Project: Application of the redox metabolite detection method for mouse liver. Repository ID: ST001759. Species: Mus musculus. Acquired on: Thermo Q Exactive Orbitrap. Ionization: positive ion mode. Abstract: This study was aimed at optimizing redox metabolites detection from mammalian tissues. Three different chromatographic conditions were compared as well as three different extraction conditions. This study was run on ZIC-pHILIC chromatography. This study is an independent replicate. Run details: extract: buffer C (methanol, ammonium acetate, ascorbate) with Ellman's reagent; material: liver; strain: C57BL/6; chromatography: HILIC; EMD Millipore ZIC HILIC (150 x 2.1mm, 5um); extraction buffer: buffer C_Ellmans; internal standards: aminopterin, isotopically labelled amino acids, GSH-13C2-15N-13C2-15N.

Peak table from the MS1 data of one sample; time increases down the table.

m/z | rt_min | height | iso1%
782.568 | 10.00 | 2.3e5 | -
760.584 | 10.00 | 2.1e5 | -
388.998 | 10.00 | 1.8e5 | -
622.033 | 10.00 | 1.6e5 | -
253.008 | 10.00 | 1.6e5 | -
97.028 | 10.00 | 1.2e5 | -
336.140 | 10.00 | 1.1e5 | -
491.032 | 10.00 | 1.0e5 | -
458.178 | 10.00 | 9.1e4 | -
382.981 | 10.00 | 8.7e4 | -
272.980 | 10.00 | 7.4e4 | -
829.104 | 10.00 | 6.8e4 | -
324.045 | 10.00 | 6.1e4 | -
327.078 | 10.00 | 4.4e4 | -
327.023 | 10.00 | 4.2e4 | -
138.091 | 10.00 | 2.9e4 | -
450.019 | 10.03 | 2.7e5 | -
310.113 | 10.03 | 2.4e5 | -
102.128 | 10.03 | 2.0e5 | -
167.154 | 10.03 | 8.6e4 | -
482.198 | 10.03 | 7.7e4 | -
296.056 | 10.03 | 6.0e4 | -
155.107 | 10.03 | 5.6e4 | -
74.098 | 10.03 | 5.3e4 | -
292.102 | 10.03 | 4.9e4 | -
208.191 | 10.03 | 4.1e4 | -
380.241 | 10.03 | 3.8e4 | -
335.064 | 10.07 | 2.6e5 | -
216.985 | 10.07 | 1.3e5 | -
339.070 | 10.07 | 1.1e5 | -
774.055 | 10.07 | 6.1e4 | -
403.305 | 10.07 | 5.6e4 | -
541.021 | 10.07 | 5.4e4 | -
165.077 | 10.07 | 4.3e4 | -
408.273 | 10.07 | 4.3e4 | -
150.113 | 10.07 | 4.2e4 | -
178.071 | 10.07 | 4.0e4 | -
166.098 | 10.07 | 3.6e4 | -
414.006 | 10.07 | 3.6e4 | -
212.043 | 10.11 | 2.8e5 | -
